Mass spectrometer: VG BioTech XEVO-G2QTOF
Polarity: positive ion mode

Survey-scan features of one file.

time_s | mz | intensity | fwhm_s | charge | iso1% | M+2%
270 | 549.221 | 2.8e2 | 3 | - | - | -
270 | 190.069 | 1.6e2 | 2 | - | - | -
270 | 130.008 | 3.0e2 | 6 | - | - | -
270 | 156.992 | 1.3e2 | 5 | - | - | -
270 | 381.135 | 2.9e2 | 3 | - | - | -
270 | 433.104 | 2.2e2 | 1 | - | - | -
270 | 137.096 | 1.7e2 | 3 | - | - | -
270 | 195.140 | 1.6e2 | 2 | - | - | -
271 | 711.268 | 2.5e2 | 1 | 1 | 64 | -
271 | 577.313 | 3.5e2 | 2 | - | - | -
271 | 585.237 | 2.0e2 | 3 | - | - | -
271 | 648.199 | 1.7e2 | 6 | - | - | -
271 | 251.129 | 1.5e2 | 5 | - | - | -
271 | 133.101 | 3.8e2 | 4 | - | - | -
271 | 181.123 | 1.6e2 | 6 | - | - | -
271 | 594.307 | 3.6e2 | 3 | 1 | 28 | -
271 | 194.160 | 1.8e2 | 1 | - | - | -
271 | 374.222 | 1.5e2 | 2 | - | - | -
271 | 223.989 | 1.4e2 | 3 | - | - | -
272 | 411.172 | 3.2e2 | 4 | - | - | -
272 | 233.116 | 2.0e2 | 2 | - | - | -
272 | 226.602 | 1.5e2 | 2 | - | - | -
272 | 810.349 | 1.5e2 | 3 | - | - | -
272 | 405.131 | 1.2e2 | 4 | - | - | -
272 | 569.244 | 4.1e2 | 1 | - | - | -
272 | 567.213 | 1.8e2 | 1 | - | - | -
272 | 130.049 | 1.6e2 | 5 | - | - | -
272 | 130.010 | 1.5e2 | 2 | - | - | -
273 | 175.146 | 3.9e2 | 3 | - | - | -
273 | 109.102 | 1.8e2 | 2 | - | - | -
273 | 199.989 | 1.8e2 | 4 | - | - | -
273 | 119.085 | 2.0e2 | 4 | - | - | -
273 | 139.986 | 1.5e2 | 4 | - | - | -
273 | 169.087 | 1.6e2 | 1 | - | - | -
274 | 211.133 | 2.6e2 | 1 | - | - | -
274 | 233.120 | 2.0e2 | 2 | - | - | -
274 | 141.094 | 1.3e2 | 1 | - | - | -
274 | 567.222 | 3.7e2 | 3 | - | - | -
274 | 184.988 | 2.4e2 | 2 | - | - | -
274 | 190.959 | 1.9e2 | 9 | - | - | -
274 | 713.282 | 1.7e2 | 2 | - | - | -
274 | 739.345 | 1.6e2 | 2 | - | - | -
274 | 469.251 | 1.6e2 | 3 | - | - | -
274 | 594.311 | 1.5e2 | 1 | - | - | -
274 | 188.959 | 1.5e2 | 2 | - | - | -
274 | 583.200 | 1.4e2 | 1 | - | - | -
274 | 569.233 | 1.7e2 | 2 | - | - | -
274 | 147.117 | 1.4e2 | 1 | - | - | -
274 | 141.959 | 1.4e2 | 2 | - | - | -
274 | 625.283 | 2.5e2 | 2 | - | - | -
274 | 182.988 | 1.7e2 | 2 | - | - | -
274 | 155.108 | 1.4e2 | 2 | - | - | -
274 | 443.326 | 1.3e2 | 2 | - | - | -
274 | 125.097 | 1.3e2 | 1 | - | - | -
275 | 167.070 | 2.4e2 | 3 | - | - | -
275 | 624.297 | 2.4e2 | 2 | - | - | -
275 | 469.259 | 2.4e2 | 2 | - | - | -
275 | 149.931 | 1.7e2 | 4 | - | - | -
275 | 574.281 | 3.2e2 | 4 | - | - | -
275 | 163.038 | 2.5e2 | 2 | - | - | -
275 | 159.962 | 2.2e2 | 1 | - | - | -
275 | 199.986 | 2.7e2 | 2 | - | - | -
275 | 141.090 | 2.3e2 | 2 | - | - | -
275 | 182.985 | 2.1e2 | 4 | - | - | -
275 | 182.959 | 1.4e2 | 3 | - | - | -
275 | 606.274 | 1.9e2 | 2 | - | - | -
275 | 593.303 | 3.1e2 | 2 | - | - | -
275 | 153.127 | 2.7e2 | 4 | - | - | -
275 | 567.231 | 2.0e2 | 5 | - | - | -
275 | 463.129 | 1.7e2 | 1 | - | - | -
276 | 191.140 | 1.8e2 | 2 | - | - | -
276 | 425.304 | 1.7e2 | 1 | - | - | -
276 | 128.954 | 1.3e2 | 2 | - | - | -
276 | 139.987 | 1.6e2 | 5 | - | - | -
276 | 139.113 | 1.3e2 | 2 | - | - | -
276 | 286.642 | 2.7e2 | 2 | - | - | -
276 | 236.143 | 1.3e2 | 1 | - | - | -
277 | 547.194 | 2.6e2 | 3 | - | - | -
277 | 422.212 | 2.0e2 | 3 | - | - | -
277 | 111.523 | 1.8e2 | 3 | - | - | -
277 | 547.202 | 2.2e2 | 3 | - | - | -
277 | 169.083 | 1.8e2 | 7 | - | - | -
278 | 451.251 | 2.6e2 | 3 | - | - | -
278 | 182.982 | 2.2e2 | 5 | - | - | -
278 | 169.984 | 1.8e2 | 3 | - | - | -
278 | 113.961 | 1.4e2 | 4 | - | - | -
280 | 128.950 | 3.9e2 | 4 | - | - | -
280 | 111.982 | 1.7e2 | 5 | - | - | -
280 | 143.037 | 1.3e2 | 4 | - | - | -
280 | 449.107 | 1.4e2 | 3 | - | - | -
280 | 188.956 | 1.3e2 | 4 | - | - | -
280 | 154.990 | 2.4e2 | 6 | - | - | -
280 | 423.284 | 2.2e2 | 1 | - | - | -
280 | 169.121 | 1.4e2 | 8 | - | - | -
281 | 195.140 | 1.7e2 | 1 | - | - | -
281 | 243.089 | 1.4e2 | 4 | - | - | -
281 | 459.314 | 1.3e2 | 1 | - | - | -
281 | 186.956 | 4.2e2 | 4 | - | - | -
281 | 130.007 | 3.3e2 | 2 | - | - | -
281 | 143.107 | 1.6e2 | 1 | - | - | -
281 | 102.013 | 1.5e2 | 5 | - | - | -
281 | 98.984 | 1.4e2 | 4 | - | - | -
281 | 608.307 | 1.3e2 | 1 | - | - | -
281 | 190.952 | 1.3e2 | 1 | - | - | -
281 | 182.986 | 2.5e2 | 2 | - | - | -
281 | 175.145 | 2.3e2 | 1 | - | - | -
281 | 423.291 | 1.9e2 | 2 | - | - | -
281 | 125.098 | 2.2e2 | 4 | - | - | -
281 | 551.248 | 2.2e2 | 1 | - | - | -
281 | 459.300 | 2.2e2 | 1 | - | - | -
281 | 253.146 | 1.4e2 | 3 | - | - | -
281 | 130.968 | 3.6e2 | 1 | - | - | -
281 | 327.235 | 3.3e2 | 2 | - | - | -
281 | 149.928 | 1.7e2 | 3 | - | - | -
281 | 111.984 | 1.7e2 | 2 | - | - | -
281 | 308.090 | 1.6e2 | 2 | - | - | -
281 | 442.306 | 1.6e2 | 1 | - | - | -
281 | 111.520 | 1.4e2 | 1 | - | - | -
281 | 527.185 | 1.3e2 | 2 | - | - | -
282 | 177.053 | 1.5e2 | 4 | - | - | -
282 | 169.085 | 2.7e2 | 2 | - | - | -
282 | 143.071 | 2.4e2 | 2 | - | - | -
282 | 309.220 | 1.7e2 | 1 | - | - | -
282 | 423.299 | 1.7e2 | 2 | - | - | -
282 | 737.316 | 1.4e2 | 3 | - | - | -
282 | 143.069 | 4.1e2 | 3 | - | - | -
282 | 435.256 | 3.2e2 | 1 | - | - | -
282 | 569.246 | 2.8e2 | 2 | - | - | -
282 | 345.240 | 2.5e2 | 3 | - | - | -
282 | 143.038 | 2.0e2 | 1 | - | - | -
282 | 90.504 | 1.5e2 | 2 | - | - | -
283 | 534.223 | 3.3e2 | 1 | - | - | -
283 | 171.102 | 1.8e2 | 3 | - | - | -
283 | 409.175 | 2.7e2 | 3 | - | - | -
283 | 171.992 | 2.4e2 | 2 | - | - | -
283 | 593.307 | 1.5e2 | 2 | - | - | -
283 | 365.142 | 3.8e2 | 4 | 1 | 21 | -
283 | 534.215 | 2.0e2 | 2 | - | - | -
283 | 149.930 | 1.7e2 | 1 | - | - | -
283 | 239.182 | 1.4e2 | 3 | - | - | -
283 | 267.174 | 2.6e2 | 2 | - | - | -
283 | 443.281 | 2.0e2 | 1 | - | - | -
284 | 569.254 | 2.1e2 | 1 | - | - | -
284 | 236.145 | 1.9e2 | 4 | - | - | -
284 | 425.281 | 1.4e2 | 2 | - | - | -
284 | 427.317 | 1.7e2 | 2 | - | - | -
284 | 156.992 | 1.3e2 | 2 | - | - | -
284 | 457.213 | 3.4e2 | 2 | - | - | -
284 | 155.106 | 1.6e2 | 4 | - | - | -
284 | 141.959 | 1.5e2 | 5 | - | - | -
284 | 147.928 | 1.4e2 | 2 | - | - | -
284 | 158.007 | 2.5e2 | 1 | - | - | -
284 | 133.100 | 2.0e2 | 5 | - | - | -
284 | 188.958 | 1.6e2 | 2 | - | - | -
284 | 199.988 | 1.5e2 | 6 | - | - | -
284 | 153.125 | 1.4e2 | 2 | - | - | -
285 | 154.991 | 3.0e2 | 1 | - | - | -
285 | 549.214 | 1.8e2 | 3 | - | - | -
285 | 409.165 | 1.5e2 | 1 | - | - | -
285 | 89.506 | 1.5e2 | 3 | - | - | -
285 | 451.254 | 1.4e2 | 3 | - | - | -
285 | 459.312 | 1.3e2 | 2 | - | - | -
285 | 439.194 | 4.1e2 | 2 | - | - | -
285 | 147.933 | 1.6e2 | 2 | - | - | -
285 | 148.059 | 1.5e2 | 1 | - | - | -
285 | 534.224 | 1.3e2 | 1 | - | - | -
285 | 440.204 | 1.3e2 | 1 | - | - | -
285 | 163.042 | 2.9e2 | 1 | - | - | -
285 | 495.160 | 1.9e2 | 2 | - | - | -
285 | 143.106 | 1.7e2 | 2 | - | - | -
285 | 552.224 | 1.7e2 | 1 | - | - | -
285 | 190.957 | 1.6e2 | 3 | - | - | -
285 | 113.965 | 1.3e2 | 5 | - | - | -
286 | 458.210 | 3.0e2 | 1 | - | - | -
286 | 209.153 | 3.0e2 | 3 | - | - | -
286 | 125.096 | 3.0e2 | 2 | - | - | -
286 | 139.989 | 2.1e2 | 1 | - | - | -
286 | 381.131 | 2.0e2 | 2 | - | - | -
286 | 421.180 | 1.7e2 | 1 | - | - | -
286 | 186.956 | 2.8e2 | 1 | - | - | -
286 | 237.149 | 2.4e2 | 2 | - | - | -
286 | 456.273 | 2.0e2 | 1 | - | - | -
286 | 130.010 | 1.8e2 | 1 | - | - | -
286 | 439.199 | 2.9e2 | 2 | - | - | -
286 | 128.947 | 2.1e2 | 2 | - | - | -
286 | 455.245 | 2.0e2 | 2 | - | - | -
286 | 163.036 | 1.5e2 | 5 | - | - | -
286 | 569.249 | 3.7e2 | 1 | - | - | -
286 | 681.294 | 1.3e2 | 3 | - | - | -
287 | 487.272 | 2.9e2 | 4 | - | - | -
287 | 459.302 | 2.2e2 | 4 | - | - | -
287 | 489.298 | 1.8e2 | 1 | - | - | -
287 | 472.274 | 4.1e2 | 5 | - | - | -
287 | 604.283 | 2.0e2 | 3 | - | - | -
287 | 451.247 | 1.6e2 | 1 | - | - | -
287 | 681.308 | 1.6e2 | 5 | - | - | -
287 | 443.294 | 1.4e2 | 3 | - | - | -
287 | 177.054 | 1.3e2 | 4 | - | - | -
288 | 533.217 | 3.2e2 | 2 | - | - | -
288 | 123.080 | 3.0e2 | 5 | - | - | -
288 | 141.092 | 3.0e2 | 3 | - | - | -
288 | 186.959 | 2.7e2 | 2 | - | - | -
288 | 209.158 | 1.8e2 | 4 | - | - | -
288 | 128.950 | 3.1e2 | 5 | - | - | -
288 | 625.215 | 1.9e2 | 3 | - | - | -
288 | 435.248 | 3.1e2 | 3 | - | - | -
288 | 123.083 | 2.3e2 | 4 | - | - | -
288 | 590.283 | 1.5e2 | 3 | - | - | -
288 | 111.521 | 1.4e2 | 4 | - | - | -
288 | 604.262 | 1.4e2 | 5 | - | - | -
289 | 187.096 | 4.2e2 | 5 | - | - | -
289 | 625.288 | 2.9e2 | 3 | - | - | -
289 | 285.181 | 2.7e2 | 3 | - | - | -
289 | 648.222 | 2.7e2 | 3 | - | - | -
289 | 442.296 | 2.2e2 | 1 | - | - | -
289 | 139.077 | 1.4e2 | 4 | - | - | -
289 | 608.295 | 3.8e2 | 3 | - | - | -
289 | 141.088 | 3.1e2 | 2 | - | - | -
289 | 454.265 | 2.9e2 | 3 | 1 | 40 | -
289 | 435.258 | 2.9e2 | 4 | - | - | -
289 | 186.954 | 2.0e2 | 2 | - | - | -
289 | 327.229 | 1.5e2 | 3 | - | - | -
289 | 721.338 | 1.4e2 | 4 | - | - | -
289 | 608.285 | 4.2e2 | 5 | - | - | -
289 | 624.290 | 3.6e2 | 3 | - | - | -
289 | 205.070 | 2.1e2 | 6 | - | - | -
289 | 551.234 | 3.4e2 | 3 | - | - | -
289 | 184.984 | 2.2e2 | 4 | - | - | -
289 | 439.194 | 1.9e2 | 2 | - | - | -
289 | 187.063 | 1.7e2 | 5 | - | - | -
289 | 153.010 | 1.4e2 | 4 | - | - | -
289 | 365.133 | 1.3e2 | 5 | - | - | -
291 | 345.242 | 2.7e2 | 3 | - | - | -
291 | 549.215 | 2.4e2 | 2 | - | - | -
291 | 607.153 | 2.0e2 | 3 | - | - | -
291 | 182.985 | 1.4e2 | 2 | - | - | -
291 | 169.980 | 4.3e2 | 4 | - | - | -
291 | 405.280 | 3.3e2 | 3 | - | - | -
291 | 551.225 | 3.2e2 | 7 | - | - | -
291 | 147.932 | 2.3e2 | 5 | - | - | -
291 | 111.518 | 1.8e2 | 2 | - | - | -
291 | 195.992 | 1.4e2 | 2 | - | - | -
291 | 441.304 | 4.1e2 | 5 | 1 | 34 | -
291 | 593.277 | 3.4e2 | 1 | - | - | -
291 | 610.312 | 2.1e2 | 2 | - | - | -
291 | 154.990 | 1.9e2 | 4 | - | - | -
291 | 423.297 | 1.6e2 | 4 | - | - | -
291 | 423.266 | 1.6e2 | 6 | - | - | -
291 | 593.319 | 1.4e2 | 3 | - | - | -
292 | 527.198 | 2.9e2 | 2 | - | - | -
292 | 135.118 | 4.0e2 | 4 | - | - | -
292 | 457.206 | 2.3e2 | 3 | - | - | -
292 | 119.085 | 2.0e2 | 5 | - | - | -
292 | 133.101 | 1.5e2 | 5 | - | - | -
292 | 141.094 | 1.3e2 | 3 | - | - | -
293 | 119.088 | 2.7e2 | 3 | - | - | -
293 | 153.127 | 2.2e2 | 3 | - | - | -
293 | 551.240 | 2.6e2 | 2 | - | - | -
294 | 175.147 | 3.8e2 | 3 | - | - | -
294 | 112.018 | 3.7e2 | 9 | - | - | -
294 | 794.357 | 1.9e2 | 3 | - | - | -
294 | 125.100 | 1.7e2 | 3 | - | - | -
294 | 149.931 | 1.6e2 | 2 | - | - | -
294 | 537.255 | 1.6e2 | 4 | - | - | -
294 | 439.272 | 1.4e2 | 3 | - | - | -
294 | 811.363 | 2.4e2 | 1 | - | - | -
294 | 792.325 | 2.1e2 | 8 | - | - | -
294 | 109.100 | 1.8e2 | 7 | - | - | -
295 | 565.225 | 2.1e2 | 2 | - | - | -
295 | 792.349 | 1.7e2 | 3 | - | - | -
295 | 154.991 | 1.5e2 | 2 | - | - | -
295 | 469.259 | 2.0e2 | 3 | - | - | -
295 | 197.118 | 1.6e2 | 2 | - | - | -
295 | 648.217 | 1.4e2 | 2 | - | - | -
295 | 424.274 | 1.3e2 | 2 | - | - | -
295 | 194.163 | 1.3e2 | 3 | - | - | -
295 | 195.141 | 2.4e2 | 2 | - | - | -
295 | 171.989 | 1.6e2 | 2 | - | - | -
295 | 795.361 | 1.3e2 | 3 | - | - | -
295 | 497.187 | 2.1e2 | 1 | - | - | -
295 | 251.183 | 2.1e2 | 2 | - | - | -
296 | 565.210 | 4.0e2 | 2 | 1 | 39 | -
296 | 547.196 | 3.2e2 | 3 | - | - | -
296 | 442.312 | 3.0e2 | 2 | - | - | -
296 | 583.220 | 2.4e2 | 1 | - | - | -
296 | 328.240 | 1.6e2 | 2 | - | - | -
296 | 603.360 | 1.3e2 | 1 | - | - | -
296 | 484.290 | 1.3e2 | 1 | - | - | -
296 | 309.225 | 3.1e2 | 2 | - | - | -
296 | 406.284 | 2.5e2 | 8 | - | - | -
296 | 299.232 | 1.6e2 | 2 | - | - | -
296 | 89.508 | 1.4e2 | 13 | - | - | -
296 | 607.150 | 3.0e2 | 3 | - | - | -
296 | 585.226 | 2.7e2 | 1 | - | - | -
296 | 467.251 | 1.3e2 | 1 | - | - | -
296 | 182.990 | 1.3e2 | 1 | - | - | -
296 | 407.292 | 1.3e2 | 4 | - | - | -
296 | 487.256 | 1.3e2 | 2 | - | - | -
296 | 163.040 | 3.3e2 | 8 | - | - | -
296 | 567.231 | 3.2e2 | 3 | 1 | 40 | -
296 | 549.224 | 3.2e2 | 1 | - | - | -
296 | 603.353 | 2.8e2 | 2 | - | - | -
296 | 425.311 | 2.5e2 | 1 | - | - | -
296 | 461.183 | 1.8e2 | 2 | - | - | -
296 | 491.168 | 1.7e2 | 1 | - | - | -
296 | 188.958 | 1.4e2 | 2 | - | - | -
297 | 547.207 | 3.1e2 | 2 | - | - | -
297 | 191.143 | 1.6e2 | 2 | - | - | -
297 | 459.214 | 1.4e2 | 2 | - | - | -
297 | 467.240 | 2.2e2 | 3 | - | - | -
297 | 346.241 | 2.0e2 | 1 | - | - | -
297 | 130.008 | 1.8e2 | 2 | - | - | -
297 | 195.137 | 1.5e2 | 2 | - | - | -
297 | 421.241 | 1.4e2 | 2 | - | - | -
297 | 130.966 | 3.7e2 | 1 | - | - | -
297 | 128.951 | 3.2e2 | 7 | - | - | -
297 | 169.122 | 2.1e2 | 7 | - | - | -
297 | 839.335 | 1.4e2 | 6 | - | - | -
297 | 155.108 | 1.9e2 | 4 | - | - | -
297 | 567.210 | 1.8e2 | 3 | - | - | -
297 | 182.984 | 2.3e2 | 2 | - | - | -
297 | 329.248 | 1.5e2 | 3 | - | - | -
297 | 199.987 | 1.4e2 | 8 | - | - | -
297 | 113.964 | 1.3e2 | 3 | - | - | -
297 | 111.985 | 1.3e2 | 2 | - | - | -
298 | 552.247 | 1.6e2 | 4 | - | - | -
298 | 807.425 | 3.2e2 | 3 | 1 | 57 | -
298 | 163.036 | 2.2e2 | 5 | - | - | -
298 | 626.274 | 2.0e2 | 5 | - | - | -
298 | 625.266 | 1.9e2 | 5 | - | - | -
298 | 123.081 | 1.5e2 | 5 | - | - | -
299 | 825.416 | 4.1e2 | 4 | - | - | -
299 | 443.306 | 2.8e2 | 4 | - | - | -
299 | 794.354 | 2.4e2 | 4 | 1 | 73 | -
299 | 251.171 | 2.0e2 | 4 | - | - | -
299 | 125.097 | 1.6e2 | 7 | - | - | -
299 | 281.221 | 1.5e2 | 4 | - | - | -
299 | 881.387 | 1.4e2 | 4 | - | - | -
301 | 442.299 | 3.6e2 | 5 | - | - | -
301 | 127.038 | 3.6e2 | 4 | - | - | -
301 | 606.285 | 3.5e2 | 4 | - | - | -
301 | 439.192 | 2.1e2 | 4 | - | - | -
301 | 145.051 | 1.8e2 | 5 | - | - | -
301 | 309.221 | 3.6e2 | 6 | - | - | -
301 | 553.239 | 3.3e2 | 6 | 1 | 51 | -
301 | 393.174 | 1.5e2 | 2 | - | - | -
302 | 536.229 | 2.5e2 | 4 | - | - | -
302 | 457.283 | 2.3e2 | 3 | - | - | -
302 | 149.929 | 1.5e2 | 8 | - | - | -
302 | 471.261 | 1.4e2 | 2 | - | - | -
302 | 453.270 | 3.1e2 | 6 | - | - | -
302 | 171.995 | 1.8e2 | 9 | - | - | -
302 | 455.277 | 1.7e2 | 4 | - | - | -
302 | 171.149 | 1.4e2 | 6 | - | - | -
302 | 145.047 | 1.3e2 | 2 | - | - | -
302 | 755.359 | 1.3e2 | 3 | - | - | -
302 | 437.262 | 2.7e2 | 6 | - | - | -
302 | 195.138 | 1.5e2 | 2 | - | - | -
302 | 755.318 | 2.0e2 | 2 | - | - | -
302 | 130.048 | 1.4e2 | 2 | - | - | -
302 | 665.405 | 1.4e2 | 3 | - | - | -
303 | 608.293 | 2.7e2 | 1 | - | - | -
303 | 365.134 | 1.8e2 | 1 | - | - | -
303 | 139.112 | 1.6e2 | 3 | - | - | -
303 | 438.198 | 1.5e2 | 1 | - | - | -
303 | 455.263 | 3.6e2 | 1 | - | - | -
303 | 171.991 | 1.6e2 | 3 | - | - | -
303 | 423.281 | 3.0e2 | 1 | - | - | -
303 | 609.164 | 2.6e2 | 2 | - | - | -
303 | 435.242 | 1.5e2 | 2 | - | - | -
303 | 123.116 | 1.4e2 | 1 | - | - | -
303 | 583.218 | 2.6e2 | 2 | 1 | 45 | -
303 | 205.067 | 1.7e2 | 1 | - | - | -
304 | 583.225 | 2.3e2 | 3 | - | - | -
304 | 570.255 | 1.3e2 | 2 | - | - | -
304 | 592.305 | 2.2e2 | 1 | - | - | -
304 | 123.081 | 1.4e2 | 3 | - | - | -
304 | 665.312 | 3.7e2 | 3 | 1 | 37 | -
304 | 608.269 | 2.0e2 | 2 | - | - | -
304 | 569.241 | 4.1e2 | 2 | 1 | 17 | -
304 | 417.241 | 2.5e2 | 2 | - | - | -
304 | 795.342 | 2.4e2 | 2 | - | - | -
304 | 479.215 | 1.8e2 | 3 | - | - | -
304 | 471.268 | 1.4e2 | 3 | - | - | -
304 | 425.263 | 1.4e2 | 1 | - | - | -
305 | 810.330 | 1.5e2 | 1 | - | - | -
305 | 143.038 | 1.4e2 | 3 | - | - | -
305 | 435.253 | 3.8e2 | 2 | - | - | -
305 | 569.232 | 3.6e2 | 3 | 1 | 19 | -
305 | 128.949 | 2.5e2 | 2 | - | - | -
305 | 155.106 | 1.9e2 | 3 | - | - | -
306 | 625.160 | 2.6e2 | 1 | - | - | -
306 | 549.200 | 1.6e2 | 3 | - | - | -
306 | 552.242 | 2.1e2 | 4 | - | - | -
306 | 740.360 | 1.8e2 | 1 | - | - | -
306 | 569.249 | 2.3e2 | 2 | - | - | -
306 | 469.258 | 1.9e2 | 2 | - | - | -
306 | 154.992 | 1.8e2 | 2 | - | - | -
306 | 225.151 | 1.4e2 | 3 | - | - | -
306 | 608.170 | 1.4e2 | 1 | - | - | -
